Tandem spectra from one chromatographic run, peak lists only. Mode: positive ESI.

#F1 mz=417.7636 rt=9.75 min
- 130.999 <39>
- 148.977 <37>
- 159.027 <44>
- 163.015 <69>
- 184.070 <86>
- 203.053 <39>
- 215.031 <39>
- 283.055 <39>
- 339.237 <39>
- 349.182 <100>
- 367.202 <45>
- 369.197 <79>
- 405.752 <45>
- 415.172 <41>

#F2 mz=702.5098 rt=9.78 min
- 124.995 <5>
- 184.073 <100>
- 185.077 <5>
- 313.271 <7>
- 339.281 <5>
- 702.511 <37>

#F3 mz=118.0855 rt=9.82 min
- 115.058 <10>
- 118.088 <100>

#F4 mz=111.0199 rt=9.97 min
- 88.004 <74>
- 89.047 <13>
- 92.000 <21>
- 96.009 <18>
- 97.010 <85>
- 100.015 <45>
- 106.013 <100>
- 107.012 <13>
- 111.020 <34>

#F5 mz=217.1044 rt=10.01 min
- 151.940 <5>
- 159.968 <10>
- 169.949 <10>
- 174.954 <12>
- 217.103 <100>

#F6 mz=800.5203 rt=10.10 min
- 146.983 <23>
- 184.073 <100>
- 185.079 <9>
- 577.519 <13>
- 595.471 <12>
- 617.443 <22>
- 618.460 <10>
- 655.552 <11>
- 656.564 <15>
- 741.459 <13>
- 796.601 <10>
- 797.975 <9>
- 798.535 <21>
- 800.523 <76>

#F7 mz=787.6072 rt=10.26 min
- 146.980 <12>
- 184.073 <100>
- 185.073 <5>
- 578.515 <5>
- 600.508 <5>
- 601.507 <4>
- 724.495 <5>
- 725.493 <4>
- 783.571 <24>
- 784.579 <17>
- 787.597 <8>

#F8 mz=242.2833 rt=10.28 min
- 169.989 <6>
- 242.284 <100>

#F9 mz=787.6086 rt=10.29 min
- 146.981 <9>
- 184.073 <100>
- 185.078 <6>
- 600.509 <4>
- 647.501 <10>
- 648.503 <5>
- 649.503 <4>
- 725.500 <6>
- 783.573 <25>
- 784.572 <23>
- 785.579 <6>
- 787.605 <11>

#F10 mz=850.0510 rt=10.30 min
- 184.073 <100>
- 185.079 <5>
- 675.994 <6>
- 782.575 <8>
- 807.995 <30>
- 850.046 <21>

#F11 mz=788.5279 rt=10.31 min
- 184.073 <100>
- 185.076 <4>
- 647.504 <25>
- 648.506 <11>
- 784.574 <7>
- 785.579 <6>
- 786.602 <30>
- 788.529 <17>

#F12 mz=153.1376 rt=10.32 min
- 125.108 <4>
- 153.138 <100>

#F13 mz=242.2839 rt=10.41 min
- 95.084 <12>
- 242.285 <100>

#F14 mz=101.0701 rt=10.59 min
- 89.005 <17>
- 98.013 <11>
- 99.007 <9>
- 101.070 <100>

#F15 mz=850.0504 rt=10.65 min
- 155.133 <9>
- 184.073 <37>
- 305.979 <28>
- 336.978 <8>
- 429.953 <9>
- 504.341 <11>
- 675.983 <9>
- 782.572 <12>
- 793.486 <12>
- 807.998 <100>
- 809.007 <8>
- 834.476 <8>
- 846.617 <8>
- 850.055 <22>

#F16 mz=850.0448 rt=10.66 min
- 146.984 <8>
- 184.071 <35>
- 472.964 <11>
- 478.343 <9>
- 504.213 <8>
- 504.338 <13>
- 675.979 <23>
- 808.003 <100>
- 808.993 <35>
- 830.478 <9>
- 834.506 <9>
- 835.491 <10>
- 846.576 <9>
- 850.044 <39>

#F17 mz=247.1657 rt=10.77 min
- 95.082 <7>
- 124.048 <6>
- 124.086 <100>
- 125.094 <7>
- 126.076 <4>
- 165.109 <10>
- 173.118 <8>
- 186.031 <7>
- 190.113 <7>
- 206.144 <12>
- 247.167 <57>

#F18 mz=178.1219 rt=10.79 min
- 102.099 <10>
- 178.121 <100>

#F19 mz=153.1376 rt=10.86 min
- 125.967 <3>
- 153.137 <100>

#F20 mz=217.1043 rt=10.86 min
- 90.958 <14>
- 169.952 <10>
- 217.105 <100>

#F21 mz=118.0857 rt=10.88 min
- 76.935 <8>
- 118.085 <100>

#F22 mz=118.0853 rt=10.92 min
- 115.051 <9>
- 118.086 <100>

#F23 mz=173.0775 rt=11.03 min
- 109.098 <5>
- 130.052 <8>
- 140.978 <7>
- 173.078 <100>

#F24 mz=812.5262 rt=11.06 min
- 146.982 <8>
- 164.009 <19>
- 184.073 <100>
- 627.533 <21>
- 628.535 <10>
- 649.522 <7>
- 671.501 <28>
- 672.509 <7>
- 769.477 <16>
- 770.469 <6>
- 808.579 <12>
- 809.590 <13>
- 810.604 <41>
- 812.521 <62>

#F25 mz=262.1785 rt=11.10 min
- 165.089 <9>
- 189.094 <9>
- 205.111 <6>
- 205.131 <5>
- 206.110 <4>
- 220.163 <12>
- 231.019 <10>
- 262.181 <100>

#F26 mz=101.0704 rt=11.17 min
- 100.075 <16>
- 100.509 <9>
- 101.071 <100>

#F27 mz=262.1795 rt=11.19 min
- 80.947 <10>
- 96.079 <10>
- 143.090 <10>
- 144.050 <16>
- 161.102 <12>
- 165.086 <8>
- 204.008 <10>
- 220.170 <11>
- 223.176 <12>
- 230.128 <12>
- 235.011 <7>
- 245.297 <18>
- 255.826 <10>
- 262.183 <100>

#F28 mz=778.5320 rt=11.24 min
- 86.096 <8>
- 146.983 <21>
- 184.072 <100>
- 299.063 <14>
- 355.070 <12>
- 359.030 <9>
- 371.097 <16>
- 445.119 <9>
- 577.516 <9>
- 595.469 <15>
- 599.500 <10>
- 719.462 <9>
- 723.489 <15>
- 778.534 <45>

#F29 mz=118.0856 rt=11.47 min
- 116.971 <8>
- 117.102 <7>
- 117.960 <23>
- 118.086 <100>
- 118.122 <12>

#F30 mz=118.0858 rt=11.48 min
- 76.922 <8>
- 118.084 <100>

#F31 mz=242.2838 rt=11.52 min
- 85.103 <13>
- 155.999 <8>
- 158.963 <5>
- 181.152 <7>
- 242.286 <100>

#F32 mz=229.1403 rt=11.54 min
- 82.065 <20>
- 113.098 <8>
- 119.971 <13>
- 129.968 <6>
- 145.961 <10>
- 147.089 <9>
- 148.088 <7>
- 163.965 <15>
- 186.949 <7>
- 187.122 <6>
- 200.972 <6>
- 201.127 <7>
- 204.980 <8>
- 229.141 <100>

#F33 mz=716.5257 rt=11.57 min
- 146.981 <4>
- 184.073 <100>
- 311.255 <6>
- 575.504 <98>
- 576.510 <26>
- 577.481 <4>
- 579.532 <9>
- 706.539 <7>
- 716.527 <34>

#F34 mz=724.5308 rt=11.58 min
- 146.981 <60>
- 184.074 <55>
- 361.274 <100>
- 362.279 <29>
- 364.264 <40>
- 365.260 <18>
- 484.282 <10>
- 523.474 <27>
- 524.476 <9>
- 545.457 <23>
- 583.507 <35>
- 669.442 <40>
- 670.462 <14>
- 724.526 <93>

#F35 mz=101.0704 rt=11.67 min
- 89.002 <20>
- 101.071 <100>

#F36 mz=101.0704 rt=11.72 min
- 89.000 <14>
- 90.526 <6>
- 93.797 <9>
- 101.069 <100>

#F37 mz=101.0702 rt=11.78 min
- 89.003 <17>
- 97.010 <10>
- 101.069 <100>

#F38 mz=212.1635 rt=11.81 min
- 99.927 <10>
- 127.037 <5>
- 130.088 <100>
- 131.090 <6>
- 152.003 <7>
- 194.139 <7>
- 212.162 <50>

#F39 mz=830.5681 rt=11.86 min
- 87.043 <8>
- 146.980 <39>
- 184.073 <75>
- 185.075 <7>
- 305.982 <8>
- 625.516 <8>
- 647.502 <48>
- 648.503 <19>
- 649.495 <10>
- 651.532 <7>
- 771.493 <29>
- 772.502 <13>
- 773.504 <9>
- 830.570 <100>

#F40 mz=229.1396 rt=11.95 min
- 91.051 <9>
- 115.961 <9>
- 119.976 <8>
- 142.985 <8>
- 147.091 <8>
- 150.069 <9>
- 151.106 <8>
- 163.962 <14>
- 175.150 <10>
- 181.973 <17>
- 186.982 <20>
- 188.964 <9>
- 211.136 <16>
- 229.141 <100>

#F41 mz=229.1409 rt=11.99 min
- 119.973 <17>
- 143.989 <8>
- 145.955 <7>
- 163.960 <6>
- 171.074 <4>
- 188.107 <5>
- 229.143 <100>

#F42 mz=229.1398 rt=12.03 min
- 118.966 <10>
- 130.085 <13>
- 145.952 <11>
- 147.054 <7>
- 163.968 <9>
- 186.956 <10>
- 186.977 <12>
- 212.125 <11>
- 229.137 <100>

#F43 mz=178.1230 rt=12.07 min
- 101.096 <13>
- 119.044 <24>
- 136.075 <13>
- 137.924 <13>
- 178.120 <100>

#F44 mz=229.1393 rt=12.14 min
- 103.034 <8>
- 131.081 <13>
- 141.981 <7>
- 145.956 <10>
- 147.089 <8>
- 148.085 <8>
- 149.071 <7>
- 149.088 <8>
- 163.960 <9>
- 181.974 <14>
- 186.983 <7>
- 211.120 <30>
- 212.168 <9>
- 229.140 <100>

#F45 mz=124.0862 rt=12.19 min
- 80.050 <1>
- 124.086 <100>

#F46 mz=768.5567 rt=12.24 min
- 146.977 <7>
- 178.998 <8>
- 184.071 <9>
- 195.002 <6>
- 203.179 <7>
- 229.002 <9>
- 239.235 <8>
- 283.297 <7>
- 605.536 <7>
- 625.511 <8>
- 627.536 <100>
- 628.538 <42>
- 629.543 <10>
- 768.554 <51>

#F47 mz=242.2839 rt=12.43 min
- 164.091 <9>
- 179.975 <10>
- 242.282 <100>

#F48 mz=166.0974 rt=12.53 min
- 107.966 <8>
- 124.088 <50>
- 149.091 <8>
- 166.094 <100>

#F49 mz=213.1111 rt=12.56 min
- 100.105 <6>
- 130.085 <55>
- 146.986 <5>
- 153.161 <8>
- 169.122 <5>
- 170.191 <6>
- 172.099 <8>
- 185.078 <6>
- 213.112 <100>

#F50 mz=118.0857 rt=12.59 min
- 76.931 <5>
- 118.085 <100>

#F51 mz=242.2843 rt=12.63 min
- 80.947 <8>
- 135.989 <7>
- 154.114 <6>
- 172.979 <6>
- 197.984 <6>
- 201.976 <5>
- 214.082 <6>
- 218.941 <5>
- 242.282 <100>

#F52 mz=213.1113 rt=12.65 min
- 97.103 <13>
- 117.138 <5>
- 130.085 <100>
- 152.102 <13>
- 153.090 <7>
- 156.104 <12>
- 159.016 <15>
- 170.191 <14>
- 172.017 <13>
- 197.073 <8>
- 213.113 <85>

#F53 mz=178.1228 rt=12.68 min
- 117.090 <5>
- 118.967 <6>
- 119.048 <18>
- 120.055 <8>
- 136.081 <4>
- 137.110 <6>
- 173.940 <4>
- 178.121 <100>

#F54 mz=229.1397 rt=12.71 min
- 118.964 <6>
- 119.977 <6>
- 129.964 <5>
- 145.949 <12>
- 163.004 <5>
- 163.963 <5>
- 172.084 <6>
- 181.973 <10>
- 186.983 <6>
- 188.974 <6>
- 189.108 <5>
- 229.139 <100>

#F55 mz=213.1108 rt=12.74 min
- 93.067 <8>
- 96.915 <10>
- 130.084 <100>
- 131.089 <13>
- 131.931 <8>
- 145.072 <9>
- 147.945 <8>
- 154.084 <7>
- 170.187 <9>
- 171.012 <7>
- 175.065 <7>
- 195.130 <12>
- 197.111 <8>
- 213.114 <63>

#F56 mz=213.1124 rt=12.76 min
- 126.090 <9>
- 130.087 <100>
- 131.086 <17>
- 159.092 <7>
- 170.191 <8>
- 171.191 <7>
- 172.953 <7>
- 174.107 <8>
- 213.111 <48>

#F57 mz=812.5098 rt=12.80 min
- 146.978 <11>
- 167.980 <8>
- 184.072 <83>
- 185.076 <8>
- 207.997 <8>
- 623.505 <14>
- 624.518 <9>
- 627.529 <9>
- 754.547 <21>
- 808.589 <16>
- 809.516 <9>
- 809.584 <20>
- 810.595 <16>
- 812.518 <100>

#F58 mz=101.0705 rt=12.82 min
- 100.076 <22>
- 100.511 <4>
- 101.071 <100>
- 101.113 <7>

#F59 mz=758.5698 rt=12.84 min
- 125.000 <5>
- 146.982 <10>
- 184.072 <100>
- 185.075 <6>
- 754.534 <8>
- 755.542 <19>
- 756.538 <6>
- 758.570 <29>

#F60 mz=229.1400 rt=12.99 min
- 119.974 <11>
- 129.060 <6>
- 130.094 <6>
- 163.961 <17>
- 173.089 <6>
- 173.974 <6>
- 186.113 <8>
- 187.986 <9>
- 202.975 <5>
- 204.036 <8>
- 204.961 <6>
- 211.122 <20>
- 214.115 <7>
- 229.140 <100>

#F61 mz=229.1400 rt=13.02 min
- 145.957 <4>
- 148.099 <4>
- 160.964 <5>
- 163.966 <8>
- 169.117 <5>
- 169.984 <4>
- 181.967 <4>
- 181.984 <4>
- 186.977 <15>
- 190.108 <6>
- 204.992 <4>
- 211.129 <19>
- 213.105 <5>
- 229.141 <100>

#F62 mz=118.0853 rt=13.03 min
- 113.965 <5>
- 118.087 <100>

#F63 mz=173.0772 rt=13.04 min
- 85.040 <6>
- 87.044 <5>
- 133.935 <6>
- 169.952 <7>
- 173.076 <100>

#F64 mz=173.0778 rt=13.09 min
- 131.934 <10>
- 151.935 <7>
- 173.079 <100>

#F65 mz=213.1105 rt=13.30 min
- 97.103 <13>
- 100.110 <6>
- 111.035 <10>
- 130.085 <100>
- 131.088 <7>
- 136.058 <10>
- 143.002 <6>
- 153.168 <9>
- 170.193 <10>
- 213.112 <98>

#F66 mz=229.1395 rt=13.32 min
- 108.080 <5>
- 119.977 <5>
- 133.074 <5>
- 145.952 <3>
- 163.965 <28>
- 181.979 <5>
- 186.974 <6>
- 187.987 <5>
- 204.988 <7>
- 211.124 <6>
- 227.132 <6>
- 229.142 <100>

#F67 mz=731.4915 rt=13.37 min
- 184.073 <100>
- 185.078 <7>
- 686.443 <56>
- 687.443 <90>
- 688.446 <15>
- 728.515 <9>
- 731.493 <19>

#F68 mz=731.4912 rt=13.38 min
- 184.072 <100>
- 686.442 <63>
- 687.441 <82>
- 688.450 <13>
- 728.521 <9>
- 729.519 <4>
- 731.492 <28>

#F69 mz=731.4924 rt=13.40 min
- 184.073 <100>
- 663.456 <4>
- 686.439 <44>
- 687.443 <64>
- 688.441 <17>
- 728.520 <7>
- 731.491 <20>

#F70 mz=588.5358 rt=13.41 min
- 264.273 <2>
- 286.830 <1>
- 333.155 <2>
- 459.318 <1>
- 491.344 <2>
- 517.358 <1>
- 544.203 <1>
- 565.386 <1>
- 580.109 <1>
- 585.475 <2>
- 585.533 <2>
- 585.939 <3>
- 586.102 <2>
- 588.533 <100>

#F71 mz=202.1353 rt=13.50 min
- 79.055 <8>
- 80.945 <11>
- 120.055 <36>
- 128.141 <7>
- 133.976 <10>
- 156.991 <8>
- 161.978 <6>
- 175.096 <9>
- 178.955 <10>
- 179.976 <10>
- 202.135 <100>

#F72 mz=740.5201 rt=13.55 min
- 120.965 <14>
- 164.008 <52>
- 182.015 <7>
- 416.233 <8>
- 577.461 <8>
- 577.514 <15>
- 578.520 <12>
- 599.498 <24>
- 600.505 <12>
- 671.615 <7>
- 697.474 <16>
- 736.487 <7>
- 737.474 <8>
- 740.523 <100>

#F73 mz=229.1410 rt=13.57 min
- 118.965 <14>
- 119.975 <11>
- 130.964 <12>
- 136.990 <9>
- 145.100 <7>
- 148.088 <15>
- 154.056 <8>
- 163.967 <17>
- 165.958 <13>
- 181.977 <7>
- 186.982 <27>
- 190.060 <6>
- 211.125 <17>
- 229.138 <100>

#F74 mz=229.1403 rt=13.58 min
- 92.984 <7>
- 115.961 <2>
- 119.977 <15>
- 145.953 <4>
- 163.963 <7>
- 169.980 <7>
- 186.019 <3>
- 186.970 <2>
- 210.128 <4>
- 212.132 <7>
- 214.089 <5>
- 229.139 <100>

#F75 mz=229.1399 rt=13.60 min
- 90.976 <6>
- 104.950 <7>
- 119.972 <7>
- 128.939 <5>
- 130.087 <7>
- 142.986 <5>
- 145.955 <6>
- 148.094 <6>
- 163.966 <8>
- 185.121 <6>
- 186.983 <7>
- 189.143 <5>
- 190.107 <5>
- 229.142 <100>

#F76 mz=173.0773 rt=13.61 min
- 89.071 <7>
- 149.938 <18>
- 151.927 <7>
- 173.075 <100>

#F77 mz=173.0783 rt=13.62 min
- 87.044 <18>
- 131.927 <9>
- 149.941 <11>
- 173.079 <100>

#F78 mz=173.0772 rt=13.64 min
- 95.085 <5>
- 129.074 <6>
- 131.930 <5>
- 173.076 <100>

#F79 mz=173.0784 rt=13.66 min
- 86.061 <8>
- 87.022 <6>
- 131.929 <12>
- 140.990 <11>
- 149.941 <8>
- 169.958 <12>
- 173.077 <100>

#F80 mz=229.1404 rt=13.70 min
- 121.967 <9>
- 128.078 <9>
- 130.085 <12>
- 144.953 <7>
- 145.953 <32>
- 161.017 <8>
- 163.001 <9>
- 181.977 <16>
- 186.980 <16>
- 189.107 <10>
- 194.133 <14>
- 210.892 <9>
- 211.121 <9>
- 229.139 <100>

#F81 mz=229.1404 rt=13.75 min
- 117.960 <5>
- 130.080 <3>
- 133.975 <4>
- 146.953 <6>
- 150.059 <4>
- 167.061 <5>
- 186.990 <10>
- 187.105 <5>
- 195.106 <7>
- 211.124 <19>
- 229.140 <100>

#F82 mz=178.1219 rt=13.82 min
- 91.055 <11>
- 119.048 <29>
- 120.057 <11>
- 133.975 <10>
- 136.085 <7>
- 178.124 <100>

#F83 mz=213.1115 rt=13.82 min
- 84.079 <6>
- 111.116 <5>
- 119.057 <6>
- 130.085 <100>
- 140.071 <5>
- 153.155 <14>
- 170.192 <4>
- 173.097 <5>
- 213.113 <88>

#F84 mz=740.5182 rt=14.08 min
- 120.966 <7>
- 164.007 <46>
- 193.085 <8>
- 577.525 <26>
- 599.503 <12>
- 600.506 <12>
- 603.534 <12>
- 604.534 <7>
- 697.492 <10>
- 699.504 <9>
- 736.474 <9>
- 737.445 <9>
- 737.655 <13>
- 740.522 <100>

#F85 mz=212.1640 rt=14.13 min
- 97.099 <18>
- 130.084 <100>
- 170.188 <5>
- 193.120 <5>
- 212.167 <98>

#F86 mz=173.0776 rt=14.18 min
- 86.063 <9>
- 131.080 <8>
- 133.976 <5>
- 150.938 <7>
- 151.941 <6>
- 173.080 <100>

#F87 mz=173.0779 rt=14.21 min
- 111.919 <6>
- 131.930 <8>
- 173.080 <100>

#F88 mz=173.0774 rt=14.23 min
- 119.951 <7>
- 145.872 <3>
- 149.939 <10>
- 173.078 <100>

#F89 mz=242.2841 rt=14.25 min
- 85.072 <9>
- 90.951 <9>
- 112.119 <6>
- 126.027 <7>
- 177.974 <6>
- 198.951 <9>
- 213.109 <6>
- 242.281 <100>

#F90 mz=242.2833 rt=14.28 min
- 75.027 <8>
- 80.947 <5>
- 117.980 <6>
- 121.074 <7>
- 135.974 <3>
- 161.963 <4>
- 173.184 <4>
- 182.117 <5>
- 193.044 <8>
- 197.992 <8>
- 218.032 <8>
- 242.281 <100>

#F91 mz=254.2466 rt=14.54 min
- 80.051 <8>
- 82.946 <12>
- 87.041 <11>
- 97.101 <9>
- 142.161 <7>
- 151.012 <9>
- 161.100 <8>
- 195.147 <8>
- 198.863 <8>
- 208.044 <8>
- 211.112 <7>
- 212.182 <10>
- 212.234 <15>
- 254.249 <100>

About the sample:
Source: Mus musculus
Acquired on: maXis
This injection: health: autism spectrum disorder model
Title: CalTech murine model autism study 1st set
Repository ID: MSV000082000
